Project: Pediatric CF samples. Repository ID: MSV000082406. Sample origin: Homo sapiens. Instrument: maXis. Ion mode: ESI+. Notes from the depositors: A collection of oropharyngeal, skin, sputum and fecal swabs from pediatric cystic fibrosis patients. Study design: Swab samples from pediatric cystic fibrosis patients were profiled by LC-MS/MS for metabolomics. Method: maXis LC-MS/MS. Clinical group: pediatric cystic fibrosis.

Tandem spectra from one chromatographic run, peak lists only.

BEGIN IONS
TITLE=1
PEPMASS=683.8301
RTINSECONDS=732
115.0721 32
117.0875 61
157.1182 44
175.1296 95
233.1702 67
291.2126 34
337.1044 46
338.1054 68
365.1337 100
366.1384 94
367.1356 36
380.2393 30
389.2447 40
445.2748 34
447.2924 58
466.8032 26
503.3167 25
505.3317 49
563.3722 67
621.4118 27
679.4614 35
681.5658 26
END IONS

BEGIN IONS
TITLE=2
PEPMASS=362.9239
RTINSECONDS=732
90.9750 14
105.0271 100
151.1091 11
158.9631 49
163.0732 99
164.0735 34
207.1006 11
226.9430 19
231.1185 13
243.0945 53
END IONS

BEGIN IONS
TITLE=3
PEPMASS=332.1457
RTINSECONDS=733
77.0319 4
91.0485 8
105.0286 45
106.0306 9
149.0554 100
150.0581 10
162.1234 4
187.1224 3
206.0868 2
211.1113 4
248.1193 3
252.1572 4
330.1426 4
END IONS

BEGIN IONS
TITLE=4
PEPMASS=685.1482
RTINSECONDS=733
115.0721 40
117.0880 72
157.1175 51
175.1289 100
186.1178 31
233.1734 81
291.2183 31
387.2422 35
389.2470 73
409.2661 28
438.2835 27
445.2745 37
447.2958 46
448.2982 27
496.3220 27
505.3334 46
561.3574 26
563.3762 45
621.4155 41
666.6433 29
679.4590 56
683.5314 32
END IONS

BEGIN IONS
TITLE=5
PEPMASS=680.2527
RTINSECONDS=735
99.0731 2
115.0728 3
117.0873 9
157.1201 2
175.1306 3
233.1731 4
337.1046 47
338.1054 13
365.1341 100
366.1380 23
367.1379 3
387.2397 2
389.2526 3
445.2816 4
447.2892 7
448.2957 2
503.3162 3
505.3308 8
561.3686 4
563.3699 6
564.3894 2
621.4153 4
END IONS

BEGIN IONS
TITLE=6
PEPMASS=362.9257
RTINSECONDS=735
90.9708 10
105.0310 84
106.0346 20
158.9623 7
163.0733 100
164.0747 32
167.0282 13
243.0911 22
276.1123 9
361.1459 12
END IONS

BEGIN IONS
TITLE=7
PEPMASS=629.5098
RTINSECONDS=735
175.1294 8
175.1473 8
226.9487 22
233.0729 14
281.1574 9
283.2615 47
315.1537 12
317.1613 11
319.1932 13
324.2002 10
325.1926 19
325.2794 8
338.1101 8
344.2283 12
345.2386 100
346.2405 24
365.1376 11
513.4236 9
530.4124 9
583.4434 12
627.4565 19
629.5082 52
END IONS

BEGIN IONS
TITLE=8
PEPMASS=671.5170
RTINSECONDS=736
115.0702 12
137.1040 11
226.9490 9
281.2398 11
309.2743 35
310.2788 9
346.2419 8
365.1355 9
366.1317 18
387.2513 100
388.2466 23
389.2247 15
417.2561 17
487.3032 9
555.4407 19
556.4496 15
667.7878 43
668.1246 37
668.4494 39
668.7915 24
669.4985 19
671.5181 82
END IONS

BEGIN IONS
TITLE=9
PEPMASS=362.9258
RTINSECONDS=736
105.0289 70
106.0290 27
107.0388 10
135.0742 14
158.9569 18
163.0725 100
164.0741 59
165.0779 9
171.1193 15
226.1073 8
226.9536 11
227.0589 9
243.0947 17
361.0916 7
361.1503 8
361.1960 9
END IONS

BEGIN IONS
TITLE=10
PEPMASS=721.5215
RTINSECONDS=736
142.0706 8
164.0067 9
183.0841 8
184.0679 14
218.1178 9
226.9469 9
237.1016 8
242.8618 8
281.2384 17
309.2798 9
337.1031 27
377.2109 7
385.1443 10
417.0315 8
417.2333 7
419.2442 8
537.4117 8
554.3853 8
587.4504 7
609.4136 21
610.3964 8
721.5139 100
END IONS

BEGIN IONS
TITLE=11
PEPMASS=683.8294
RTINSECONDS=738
99.0779 26
115.0716 26
117.0867 52
157.1180 57
175.1296 72
186.1199 46
215.1433 22
233.1726 100
291.2150 49
365.1351 30
366.1361 62
371.2392 24
389.2498 37
409.2654 24
438.2869 28
447.2911 59
467.3026 24
505.3385 43
563.3763 55
621.4196 40
679.4540 65
680.4608 22
END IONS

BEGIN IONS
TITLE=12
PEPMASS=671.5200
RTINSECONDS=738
97.0478 8
175.1305 10
226.9418 8
283.2579 10
309.2706 22
325.2008 10
326.1940 10
329.2378 9
359.2295 8
361.1947 8
366.1404 9
387.2490 81
388.2520 27
417.2406 9
447.3011 8
556.4282 16
667.7805 24
668.1224 23
668.4543 11
668.7902 10
669.5035 18
671.5176 100
END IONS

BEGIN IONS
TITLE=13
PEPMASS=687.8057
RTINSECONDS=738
115.0717 48
117.0865 51
175.1290 54
186.1210 45
233.1710 49
244.1606 53
291.2145 35
302.2106 34
313.1945 36
380.2445 42
389.2506 89
438.2861 60
447.2913 81
467.3023 48
505.3324 39
525.3492 41
563.3742 69
621.4089 41
679.4603 100
680.4630 49
686.1342 48
687.8019 63
END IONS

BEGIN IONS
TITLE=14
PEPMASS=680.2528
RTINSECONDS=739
115.0708 2
117.0869 6
157.1195 6
175.1278 8
176.1331 2
233.1725 7
291.2158 5
313.1982 3
337.1018 41
338.1064 8
365.1341 100
366.1368 25
367.1386 6
389.2446 5
447.2902 9
448.2978 2
503.3135 4
505.3327 9
563.3770 12
564.3782 3
621.4194 6
677.4495 3
END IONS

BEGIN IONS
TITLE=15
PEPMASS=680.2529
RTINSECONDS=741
108.0849 2
117.0884 9
118.0915 2
157.1196 3
175.1300 9
233.1735 10
313.1988 4
337.1029 47
338.1067 10
339.1090 3
365.1344 100
366.1374 24
367.1390 3
389.2509 7
447.2909 10
467.3128 2
503.3254 5
505.3308 8
563.3774 8
564.3828 4
621.4264 7
677.4548 3
END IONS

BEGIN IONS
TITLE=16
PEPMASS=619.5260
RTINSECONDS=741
125.1208 3
209.1135 8
215.1826 4
233.0214 5
276.8882 4
303.1978 4
309.2769 17
310.2861 8
311.2878 10
333.2080 4
334.2071 4
337.1124 11
366.1440 4
373.0763 3
375.1204 4
489.3624 4
516.8397 4
616.4205 4
617.4369 8
617.4824 13
617.9364 3
619.5238 100
END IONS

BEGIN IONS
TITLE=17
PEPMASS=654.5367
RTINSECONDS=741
111.0791 2
127.1073 2
133.0967 2
135.0181 2
147.1095 1
158.9582 1
165.1226 2
192.1801 2
226.9591 2
264.2591 3
284.2643 3
309.2744 5
319.8804 2
337.1026 100
338.1052 32
339.1094 8
367.2214 2
369.2387 3
370.2509 2
651.5477 11
652.5577 6
654.5363 14
END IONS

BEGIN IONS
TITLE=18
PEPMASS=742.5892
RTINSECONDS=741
137.1286 16
149.1252 23
184.0663 29
226.9454 52
233.1445 18
257.2407 17
283.1756 16
293.1988 16
307.2637 66
357.2131 16
397.3627 27
411.4166 16
440.3660 20
445.2185 15
455.3126 18
463.3701 22
675.5247 23
687.8163 18
739.5278 17
739.5969 63
740.5889 32
742.5801 100
END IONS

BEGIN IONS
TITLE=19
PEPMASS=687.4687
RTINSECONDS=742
117.0871 73
157.1176 37
175.1315 62
186.1205 62
215.1422 44
233.1727 51
244.1635 33
273.1845 44
380.2428 30
389.2531 59
438.2894 36
447.2934 90
448.2968 31
467.3061 37
496.3278 48
505.3372 50
525.3517 31
563.3730 50
621.4186 70
679.4597 61
680.4630 32
687.4724 100
END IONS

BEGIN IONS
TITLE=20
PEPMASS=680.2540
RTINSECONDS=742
99.0765 6
117.0868 10
157.1182 7
175.1302 7
233.1731 10
291.2119 5
331.2072 6
337.1042 56
338.1063 5
365.1349 100
366.1376 22
389.2484 6
447.2913 17
505.3349 13
506.3360 5
561.3628 4
563.3771 15
564.3774 5
621.4225 13
622.4186 4
677.1218 4
677.4575 5
END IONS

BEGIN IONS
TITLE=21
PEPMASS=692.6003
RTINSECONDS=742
133.0834 8
226.9453 4
255.2296 100
256.2297 12
267.1534 5
283.2608 39
284.2656 7
285.0267 4
297.2741 18
310.2739 5
311.2910 4
338.1010 4
340.3320 5
349.2739 5
384.2148 4
411.2520 4
438.2836 6
447.2909 6
495.3204 4
689.5312 6
690.5330 6
692.6092 6
END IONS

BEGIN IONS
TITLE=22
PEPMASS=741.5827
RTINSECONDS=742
90.9721 10
117.0796 7
158.9582 13
226.9454 26
255.2292 23
283.2650 12
295.9452 7
307.2644 31
308.2646 7
403.2561 9
431.3156 13
467.3816 8
671.4980 9
686.7894 10
687.1381 8
687.4534 14
737.5593 7
738.5662 7
738.6085 8
739.5464 16
739.6039 32
741.5833 100
END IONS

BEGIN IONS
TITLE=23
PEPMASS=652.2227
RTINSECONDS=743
133.0964 1
255.2354 3
256.2336 3
283.2576 1
337.1024 100
338.1055 20
339.1129 2
367.2276 1
371.2502 1
END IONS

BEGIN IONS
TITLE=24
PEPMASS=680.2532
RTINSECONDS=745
87.0402 7
115.0705 10
117.0869 17
157.1192 6
175.1291 11
233.1713 13
291.2141 6
331.2101 4
337.1032 51
338.1052 9
365.1339 100
366.1369 22
367.1382 4
389.2474 11
447.2888 18
448.2932 5
505.3339 19
506.3332 4
563.3777 14
564.3799 4
621.4158 17
622.4207 4
END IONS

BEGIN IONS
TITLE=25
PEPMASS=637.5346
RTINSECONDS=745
145.0961 5
185.1367 6
226.9505 10
231.0568 6
263.9539 5
283.2617 9
284.2618 11
319.2144 6
325.1933 47
326.1955 12
327.1925 5
328.1989 4
337.1034 39
338.1043 6
353.1892 7
365.1431 5
501.2235 4
633.0182 5
634.5493 4
635.5101 9
635.5831 6
637.5425 100
END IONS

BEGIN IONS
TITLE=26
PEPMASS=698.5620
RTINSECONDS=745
93.0630 11
97.0586 17
107.0787 12
119.0836 11
219.0549 10
226.9527 9
263.2391 16
283.2636 28
307.2562 15
308.2602 15
337.2710 11
337.2954 11
423.3539 10
524.3489 10
531.2144 10
560.5020 15
628.5099 9
695.5741 64
696.5201 12
696.5864 26
696.8240 10
698.5642 100
END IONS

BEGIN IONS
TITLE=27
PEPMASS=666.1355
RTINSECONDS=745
87.0394 13
117.0866 17
158.1000 8
174.1271 9
197.1132 9
203.1386 8
204.1473 9
226.9487 21
233.1694 15
309.2775 18
325.1949 37
326.1974 11
329.2411 9
365.1363 100
380.2415 11
389.2494 18
438.2807 9
505.3215 10
660.1331 8
663.4532 14
663.5453 29
664.5594 16
END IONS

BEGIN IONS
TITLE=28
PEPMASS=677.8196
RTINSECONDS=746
99.0747 2
117.0879 10
157.1180 5
175.1295 7
215.1629 3
226.9443 5
233.1706 8
273.1991 3
283.2626 2
291.2172 5
337.1015 46
338.1047 7
365.1335 100
366.1353 17
367.2672 4
389.2486 4
407.3017 4
447.2923 3
505.3369 4
563.3719 3
621.4291 2
675.5072 3
END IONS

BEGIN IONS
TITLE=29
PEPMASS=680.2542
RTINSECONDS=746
108.0824 3
115.0704 10
117.0874 20
157.1190 12
175.1301 22
233.1728 14
331.2070 3
337.1019 62
338.1062 10
365.1337 100
366.1367 21
389.2470 14
447.2896 18
448.2933 4
467.3015 4
505.3327 16
506.3353 4
563.3720 12
564.3779 5
619.4044 4
621.4167 17
622.4222 7
END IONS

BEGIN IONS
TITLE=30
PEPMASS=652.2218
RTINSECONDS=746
255.2273 4
256.2328 2
337.1022 100
338.1050 22
339.1092 3
369.2412 1
END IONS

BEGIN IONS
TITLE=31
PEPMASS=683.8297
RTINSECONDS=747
115.0708 28
117.0869 78
157.1183 36
175.1289 96
186.1205 84
215.1413 52
233.1721 86
244.1639 54
273.1835 58
291.2134 41
302.2029 31
389.2479 61
409.2656 45
438.2861 35
447.2909 100
467.3070 41
496.3282 31
505.3333 72
563.3745 59
621.4161 65
679.4582 62
680.4634 27
END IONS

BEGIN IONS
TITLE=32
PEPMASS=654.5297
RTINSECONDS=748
89.0569 2
121.0973 3
194.9781 2
240.1348 2
283.2542 4
286.1763 2
295.1903 2
308.2788 2
317.1734 2
337.1015 100
337.2202 2
338.1052 52
339.1068 7
347.2124 2
351.1167 2
365.1284 2
369.2339 2
373.2505 2
377.2987 2
651.5588 8
652.5518 10
654.5390 21
END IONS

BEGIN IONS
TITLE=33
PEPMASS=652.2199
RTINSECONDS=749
255.2291 6
337.1006 100
338.1042 20
339.1054 3
649.4581 1
END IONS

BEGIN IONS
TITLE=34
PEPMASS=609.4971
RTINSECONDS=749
90.9755 12
127.1060 7
137.1254 8
139.1078 6
158.9596 11
159.0361 8
200.9484 6
226.9503 11
255.2279 7
268.9767 6
293.1661 7
295.0156 6
299.1576 8
300.0435 7
327.2218 13
337.0964 18
368.1800 11
520.5884 6
606.5247 10
607.5131 32
607.5734 15
609.5042 100
END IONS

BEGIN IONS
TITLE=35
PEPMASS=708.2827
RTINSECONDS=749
158.9606 4
224.1773 3
297.1627 5
343.2262 3
361.2316 2
365.1348 100
366.1332 19
367.1325 3
379.2354 2
412.2670 2
447.2899 4
538.4532 3
552.3235 3
639.4882 6
686.7905 23
687.1277 19
687.4673 15
687.8035 7
688.1337 3
704.9871 2
705.5645 7
706.5889 4
END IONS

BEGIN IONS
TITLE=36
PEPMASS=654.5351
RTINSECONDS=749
121.0628 2
211.1200 2
277.1867 1
283.2611 4
317.1697 3
337.1019 100
337.3270 1
338.1039 36
339.1062 7
345.2290 2
355.2968 1
365.1292 3
371.2121 3
371.2480 3
372.2821 1
373.2216 1
395.2857 1
457.2673 1
651.5486 14
651.9474 2
652.5537 7
654.5345 26
END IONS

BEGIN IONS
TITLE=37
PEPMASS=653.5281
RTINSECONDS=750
226.9506 1
256.2238 2
283.2539 4
317.1731 1
337.1014 100
338.1039 24
339.1099 3
369.2412 2
636.6187 1
651.5464 5
653.5277 16
END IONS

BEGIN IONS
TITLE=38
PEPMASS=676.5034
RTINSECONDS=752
117.0861 8
175.1288 5
186.1231 3
197.1144 2
233.1708 3
291.2104 3
302.2030 3
337.1021 46
338.1057 3
365.1333 100
366.1372 11
389.2505 5
447.2943 8
505.3413 6
523.3781 2
563.3724 5
603.3804 2
607.3862 10
621.4164 4
663.4507 15
673.5319 3
676.5048 3
END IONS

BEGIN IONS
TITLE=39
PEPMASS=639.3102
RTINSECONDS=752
105.0624 7
122.0692 9
158.9580 12
162.1342 7
226.9477 10
230.9868 7
249.1786 9
283.2789 11
298.2681 7
325.1945 100
326.1985 27
327.1976 9
330.2040 7
337.1008 85
337.1917 7
338.1087 19
339.2553 8
365.1339 10
366.1487 8
367.1342 7
636.4972 9
637.5367 85
END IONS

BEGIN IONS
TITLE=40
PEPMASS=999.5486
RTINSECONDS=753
89.0539 1
115.0691 2
145.0212 2
165.1254 2
168.0524 2
215.1597 2
226.9442 3
233.1665 2
337.1013 100
337.1956 2
338.1060 22
339.1086 3
534.3640 3
596.9233 2
646.9457 2
677.5060 1
685.4371 14
686.4288 4
687.1326 2
731.4487 2
996.7178 2
997.7193 2
END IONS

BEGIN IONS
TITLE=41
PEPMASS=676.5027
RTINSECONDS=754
117.0869 8
175.1305 12
186.1238 4
226.9510 3
233.1729 10
235.1612 3
281.2467 4
309.2747 4
337.1018 50
338.1015 4
365.1352 100
366.1383 11
380.2430 3
389.2559 4
447.2935 6
505.3393 3
551.3289 7
563.3684 5
607.3908 26
621.4073 3
663.4507 57
673.5249 4
END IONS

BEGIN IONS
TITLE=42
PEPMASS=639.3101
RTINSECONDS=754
144.0729 6
158.9567 11
159.1123 7
162.9899 6
211.0949 6
226.9539 12
262.2507 7
283.2517 12
285.2671 9
299.1609 13
325.1937 59
326.2025 21
327.2020 10
333.1820 6
337.1036 100
338.1057 11
339.1045 11
352.1896 7
357.2740 8
365.1331 8
637.4698 7
637.5388 70
END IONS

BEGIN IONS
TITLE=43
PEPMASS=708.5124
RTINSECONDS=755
226.9507 4
365.1347 100
366.1366 28
409.2643 5
495.2686 14
496.2615 7
551.3263 34
552.3277 9
607.3931 33
608.3951 12
609.4088 4
663.4537 35
664.4564 8
686.7995 23
687.1301 17
687.4585 8
687.7947 11
705.4668 7
705.5615 10
706.1422 12
706.4786 4
706.5659 13
END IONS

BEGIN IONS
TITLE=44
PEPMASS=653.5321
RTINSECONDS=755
255.2227 1
256.2347 3
283.2630 1
317.1749 1
337.1016 100
338.1047 24
339.1086 4
343.2138 1
365.1359 1
371.2540 1
651.4529 2
651.5528 8
653.5349 26
END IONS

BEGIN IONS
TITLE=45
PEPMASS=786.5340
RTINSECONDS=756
124.0828 100
125.0827 10
126.0899 4
127.0819 5
159.1123 5
161.0175 5
184.0697 51
185.0736 9
307.2634 21
309.2734 5
351.2994 4
445.2285 13
446.2509 5
499.3441 5
648.5320 5
782.5843 5
783.4781 5
783.5893 8
783.6334 5
784.2062 6
784.6158 13
784.7197 5
END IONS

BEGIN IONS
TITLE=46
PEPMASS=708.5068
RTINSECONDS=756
233.1463 4
243.1033 4
365.1328 100
366.1357 22
495.2654 9
496.2632 6
551.3301 19
552.3276 11
607.3876 28
608.3896 9
609.3908 4
663.4484 24
664.4515 14
686.8000 10
687.1259 10
687.4629 11
705.4743 4
705.5635 8
705.8054 9
706.1459 10
706.4819 9
706.5557 8
END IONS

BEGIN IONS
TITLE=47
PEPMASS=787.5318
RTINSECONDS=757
113.0604 7
122.0893 6
123.0876 9
124.0830 100
132.9808 5
133.0854 6
146.9757 5
151.1102 5
177.1322 5
183.2055 7
184.0698 32
236.9861 5
266.9847 5
307.2575 18
308.2702 7
311.2961 6
445.2273 15
446.2307 6
523.1755 5
686.8046 6
783.5958 6
785.5709 7
END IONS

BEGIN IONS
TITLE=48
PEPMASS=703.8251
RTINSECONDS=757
115.0723 15
117.0842 16
175.1274 13
184.0703 14
206.1321 8
214.1370 12
226.9505 24
233.1715 12
251.1776 8
307.2620 28
338.2724 11
365.1346 100
366.1375 14
445.2716 9
447.2835 8
607.3882 9
619.4034 11
621.4171 9
663.4609 12
680.4695 8
687.4576 12
701.3954 15
END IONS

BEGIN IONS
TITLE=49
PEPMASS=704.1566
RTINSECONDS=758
115.0717 7
117.0901 6
215.1635 5
226.9484 14
233.1708 7
244.1608 6
272.1822 7
307.2646 5
365.1339 100
366.1382 12
379.2324 6
430.9072 10
438.2819 8
445.2690 8
447.2793 5
503.3239 5
563.3724 5
607.4184 5
663.4399 16
685.4317 6
701.5298 5
702.5327 10
END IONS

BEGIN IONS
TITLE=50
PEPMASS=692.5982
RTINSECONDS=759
131.0690 10
184.0683 11
216.1818 9
217.1902 17
223.1415 9
233.1717 10
255.2317 100
256.2322 13
283.2599 43
297.2775 13
313.6877 9
351.2244 11
380.2428 12
409.2633 12
447.2939 9
497.8287 9
510.3268 10
568.3784 11
649.4094 9
688.5149 9
689.5354 26
690.5373 23
END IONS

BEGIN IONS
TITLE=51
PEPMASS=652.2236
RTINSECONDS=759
255.2293 5
256.2331 3
283.2640 2
309.2799 1
337.1022 100
338.1058 17
339.1102 2
649.5283 1
END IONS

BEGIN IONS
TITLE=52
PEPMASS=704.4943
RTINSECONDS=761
115.0713 7
117.0870 7
157.1157 6
175.1303 5
184.0717 7
185.1121 5
226.9487 10
231.1546 6
233.1727 6
234.1796 4
337.1063 5
365.1342 100
366.1344 17
389.2504 6
438.2899 5
445.2729 7
447.2906 5
466.3104 4
467.2982 6
619.3925 6
679.4680 8
702.5371 4
END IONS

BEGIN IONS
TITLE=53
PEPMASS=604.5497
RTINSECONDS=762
83.0900 6
107.0822 9
153.0885 8
163.0721 7
207.1338 8
234.0634 7
236.1361 8
255.2287 100
256.2304 33
257.9724 7
261.1044 10
261.1424 9
265.1299 5
283.2596 39
297.2743 8
317.1976 8
336.9376 7
337.0999 13
365.1340 23
366.1391 21
367.1433 10
601.4526 13
END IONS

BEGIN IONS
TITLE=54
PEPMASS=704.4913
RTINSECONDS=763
115.0711 5
117.0865 16
206.1356 6
226.9509 6
233.1720 9
291.2093 5
307.2598 8
365.1330 100
366.1394 18
387.2304 9
389.2487 7
438.2839 7
445.2747 6
447.2791 8
503.3132 6
561.3584 7
563.3795 7
619.4082 5
677.4423 6
679.4506 6
686.4525 5
702.5430 6
END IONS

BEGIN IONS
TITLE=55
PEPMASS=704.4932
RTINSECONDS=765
99.0757 9
115.0697 13
117.0826 8
157.1187 18
175.1294 14
226.9460 12
233.1682 15
291.2126 11
307.2564 8
362.9244 7
365.1351 100
366.1321 13
389.2493 9
438.2892 7
445.2747 9
447.2943 9
503.3177 9
505.3369 9
506.3443 8
564.3671 7
663.4650 9
679.4570 13
END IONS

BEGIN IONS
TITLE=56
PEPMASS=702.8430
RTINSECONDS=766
108.0829 27
117.0875 47
157.1189 53
175.1292 56
186.1215 44
226.9448 38
233.1747 57
291.2169 32
307.2647 61
337.2729 27
365.1334 100
387.2278 34
447.2910 41
467.3026 24
503.3199 54
505.3297 27
561.3620 25
563.3682 30
619.3986 38
621.4156 45
677.4362 27
700.6135 26
END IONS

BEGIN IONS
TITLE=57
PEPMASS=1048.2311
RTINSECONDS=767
87.0353 11
99.0768 10
157.1224 10
175.1299 10
177.1201 12
215.1422 20
291.2130 11
302.2057 12
388.2819 12
619.3856 12
679.4805 18
853.5941 16
910.6041 12
1018.7007 12
1043.2628 13
1044.2484 23
1044.7148 12
1045.2467 27
1045.7546 30
1046.2626 25
1046.7137 28
1048.2256 100
END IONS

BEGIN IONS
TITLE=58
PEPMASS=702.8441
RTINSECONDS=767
108.0827 19
115.0728 23
117.0872 100
157.1195 43
175.1285 93
186.1196 38
233.1729 75
244.1632 25
247.8284 18
291.2102 20
307.2591 78
308.2634 19
337.2735 19
365.1344 69
387.2326 21
389.2491 51
447.2873 51
503.3195 29
505.3363 23
563.3767 24
621.4241 28
679.4581 52
END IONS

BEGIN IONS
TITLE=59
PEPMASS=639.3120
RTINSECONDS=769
95.0826 10
109.0606 10
115.0696 11
132.9925 11
149.0909 10
158.9576 9
190.0154 9
226.9456 21
233.0702 10
252.2600 8
296.9879 8
323.1879 9
325.1985 81
326.2019 25
337.1020 100
338.1027 13
341.2124 11
567.4608 8
625.5190 8
636.5551 13
637.4858 10
637.5361 27
END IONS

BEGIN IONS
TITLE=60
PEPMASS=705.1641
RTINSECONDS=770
115.0692 9
117.0869 15
175.1290 22
215.1521 7
233.1714 22
244.1618 7
273.1815 16
291.2111 8
349.2587 7
365.1341 100
366.1387 13
389.2481 16
409.2683 9
438.2866 11
445.2737 13
447.2921 15
503.3255 7
505.3341 20
563.3769 14
621.4193 12
677.4442 8
679.4586 15
END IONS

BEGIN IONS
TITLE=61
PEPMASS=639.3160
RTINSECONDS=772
121.0969 6
147.0791 7
163.1086 6
167.1384 7
205.1055 7
230.9883 7
233.0234 9
252.0291 6
261.1043 6
270.1302 8
309.2798 7
325.2006 60
326.1962 20
337.1042 100
338.1034 24
365.1878 6
369.1614 9
507.0047 7
539.5079 7
635.5609 7
636.5301 16
637.5362 13
END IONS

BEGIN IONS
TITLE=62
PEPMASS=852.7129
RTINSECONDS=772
113.1269 8
133.0823 15
141.1192 8
149.1322 8
193.1167 8
218.9159 8
230.9860 7
283.2625 100
284.2607 25
286.2560 8
337.1045 23
356.0797 7
373.2598 8
411.3563 8
419.2431 8
429.0786 10
447.3000 9
461.1118 9
526.4675 10
822.8936 7
848.6815 8
852.7151 38
END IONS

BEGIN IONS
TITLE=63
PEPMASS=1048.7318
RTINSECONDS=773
115.0746 29
157.1181 35
175.1287 24
207.1411 15
215.1428 28
233.1720 33
244.1618 23
282.1909 16
505.3583 26
563.3806 18
679.4686 20
737.4967 20
738.5066 28
795.5542 17
970.6659 15
1044.2332 20
1045.2543 42
1045.7549 100
1046.2550 56
1046.7490 50
1047.2122 34
1048.7440 90
END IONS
